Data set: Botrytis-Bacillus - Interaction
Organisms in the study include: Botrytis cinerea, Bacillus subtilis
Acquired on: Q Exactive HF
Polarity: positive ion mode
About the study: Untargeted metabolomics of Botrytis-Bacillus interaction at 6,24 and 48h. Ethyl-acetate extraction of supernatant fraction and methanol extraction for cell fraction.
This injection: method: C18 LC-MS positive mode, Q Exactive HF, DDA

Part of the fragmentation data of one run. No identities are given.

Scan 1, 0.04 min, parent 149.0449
strong (>30%): 73.0473 91.0579 93.0373 121.0293 149.0448
medium (5-30%): 75.0267 115.9699 116.9666 121.0382 138.9852

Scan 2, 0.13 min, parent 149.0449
strong (>30%): 73.0473 91.0579 93.0374 121.0286 149.0446
medium (5-30%): 65.0390 75.0267 115.9702 116.9665 121.0389

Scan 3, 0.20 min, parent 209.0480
strong (>30%): 203.9385
medium (5-30%): 71.0086 103.0271 185.9274 206.0993 209.0478

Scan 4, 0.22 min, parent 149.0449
strong (>30%): 73.0475 91.0579 93.0371 121.0283 149.0444
medium (5-30%): 75.0267 115.9700 116.9663

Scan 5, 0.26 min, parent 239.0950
strong (>30%): 181.0767 211.0865
medium (5-30%): 90.9770 134.0974 152.0714 182.0847 185.0719 213.0678 221.1284 223.9738

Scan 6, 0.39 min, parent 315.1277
strong (>30%): 116.9665 171.0131 225.0600 243.0710
medium (5-30%): 142.9821 156.9980 168.9972 199.0434 207.0499 283.1078

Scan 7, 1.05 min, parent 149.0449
strong (>30%): 73.0473 91.0580 93.0375 121.0287 149.0444
medium (5-30%): 65.0394 75.0267 115.9697 116.9662 121.0648

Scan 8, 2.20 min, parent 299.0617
strong (>30%): 267.1126 299.0615
medium (5-30%): 91.0578 211.0864 223.0865 249.1022 266.9984 281.0517 283.0311 285.0272

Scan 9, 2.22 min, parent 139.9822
strong (>30%): 116.9661 139.9821
medium (5-30%): 74.0968 80.9455 98.9558
weak (<5%): 95.0492

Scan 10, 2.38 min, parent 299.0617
strong (>30%): 267.1126
medium (5-30%): 185.0714 211.0869 218.7745 223.0868 249.1026 283.0299 299.0616

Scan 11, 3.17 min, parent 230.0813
strong (>30%): 156.0807 184.0757 212.0705
medium (5-30%): 129.0699
weak (<5%): 230.0811

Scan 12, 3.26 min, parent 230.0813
strong (>30%): 156.0808 184.0757
medium (5-30%): 129.0700 212.0706

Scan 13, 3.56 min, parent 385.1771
strong (>30%): 218.7913 385.1768
medium (5-30%): 239.9264 255.1132 303.3428 311.1012 367.1648 371.7520
weak (<5%): 133.0079 303.2314

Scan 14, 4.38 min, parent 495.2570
strong (>30%): 495.2565
medium (5-30%): 86.9996 126.0828 421.2161
weak (<5%): 94.8767

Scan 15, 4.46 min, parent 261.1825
strong (>30%): 261.1825
medium (5-30%): 70.0656 106.0065 107.0468 136.0755 143.0466 177.1246

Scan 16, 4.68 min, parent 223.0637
strong (>30%): 57.0704 73.0474 91.0577 93.0545 121.1005 132.9229 209.0121 218.2743 223.0629

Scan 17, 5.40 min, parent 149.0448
strong (>30%): 73.0474 91.0580 93.0368 121.0286 149.0448
medium (5-30%): 64.9879 65.0392 75.0268 105.0338 121.0385

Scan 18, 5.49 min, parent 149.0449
strong (>30%): 65.0392 73.0473 91.0581 93.0368 121.0286 149.0450
medium (5-30%): 75.0267 121.0387

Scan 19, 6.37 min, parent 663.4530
strong (>30%): 327.0771 383.1402 439.2027 495.2659 551.3282
medium (5-30%): 57.0706 607.3882
weak (<5%): 139.8855 189.8233 554.3723

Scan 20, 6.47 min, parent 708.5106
strong (>30%): 383.1406 439.2032 495.2657 551.3282 607.3908
medium (5-30%): 57.0706 327.0780 663.4535
weak (<5%): 55.0280

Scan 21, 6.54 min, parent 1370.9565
strong (>30%): 439.2030 495.2655 551.3286 607.3902 663.4548
medium (5-30%): 327.0771 383.1401
weak (<5%): 495.1819

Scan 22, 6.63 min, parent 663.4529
strong (>30%): 327.0779 383.1406 439.2027 495.2655 551.3272
medium (5-30%): 57.0705 607.3833
weak (<5%): 55.0282 303.3235 439.1353

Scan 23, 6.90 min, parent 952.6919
strong (>30%): 74.0971 217.9387
medium (5-30%): 67.9571 217.9637 303.3246 381.0960 472.3274 684.8997 825.5416
weak (<5%): 85.9499

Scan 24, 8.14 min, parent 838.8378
strong (>30%): 90.9771 158.9642 226.9514
medium (5-30%): 362.9256 430.9143
weak (<5%): 294.9387

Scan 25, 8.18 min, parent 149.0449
strong (>30%): 73.0474 91.0578 93.0369 121.0284 149.0445
medium (5-30%): 65.0392 132.1623

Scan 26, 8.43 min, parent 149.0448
strong (>30%): 73.0474 91.0580 93.0369 121.0286 149.0450
medium (5-30%): 65.0393 75.0267 113.9629 115.9702 131.9743

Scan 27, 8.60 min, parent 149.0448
strong (>30%): 73.0473 91.0579 93.0368 115.9700 121.0289 149.0452
medium (5-30%): 75.0265 121.0386 125.9170 143.9270

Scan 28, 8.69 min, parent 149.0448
strong (>30%): 73.0473 91.0577 93.0366 107.9061 115.9702 121.0285 149.0444
medium (5-30%): 75.0265 116.9663 143.9268

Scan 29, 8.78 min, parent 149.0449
strong (>30%): 73.0473 91.0580 93.0368 115.9701 121.0289 149.0444
medium (5-30%): 65.0392 107.9063 121.0383 143.9273

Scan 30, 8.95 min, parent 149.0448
strong (>30%): 73.0472 75.0266 91.0578 93.0368 121.0292 149.0447
medium (5-30%): 65.0391 103.8707 115.9701 143.9272

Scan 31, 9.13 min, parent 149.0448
strong (>30%): 73.0474 91.0579 93.0371 121.0284 149.0445
medium (5-30%): 65.0391 75.0266 107.9065 115.9700 116.9664

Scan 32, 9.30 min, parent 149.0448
strong (>30%): 73.0475 91.0579 93.0373 121.0282 149.0443
medium (5-30%): 75.0267 107.9061 115.9702 116.9665 138.9867

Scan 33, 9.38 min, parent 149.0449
strong (>30%): 73.0472 91.0579 93.0374 121.0287 149.0444
medium (5-30%): 65.0391 75.0265 115.9703 138.9856 143.9770

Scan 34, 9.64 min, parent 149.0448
strong (>30%): 73.0474 75.0265 91.0579 93.0373 121.0287 149.0441
medium (5-30%): 111.0442 115.9700 116.9661 127.8835

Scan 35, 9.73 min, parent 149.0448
strong (>30%): 73.0475 91.0579 93.0368 121.0286 149.0445
medium (5-30%): 75.0267 112.9624 115.9700 116.9670 121.0388

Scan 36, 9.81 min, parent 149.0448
strong (>30%): 73.0477 91.0580 93.0372 121.0283 149.0444
medium (5-30%): 75.0266 115.9701 116.9660 121.0380 138.9857

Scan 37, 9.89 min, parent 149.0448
strong (>30%): 73.0474 91.0579 93.0373 121.0285 149.0445
medium (5-30%): 65.0394 75.0269 115.9702 138.9859

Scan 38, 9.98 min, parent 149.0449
strong (>30%): 73.0474 75.0267 91.0579 93.0371 121.0287 149.0447
medium (5-30%): 65.0394 115.9702 116.9665 121.0390
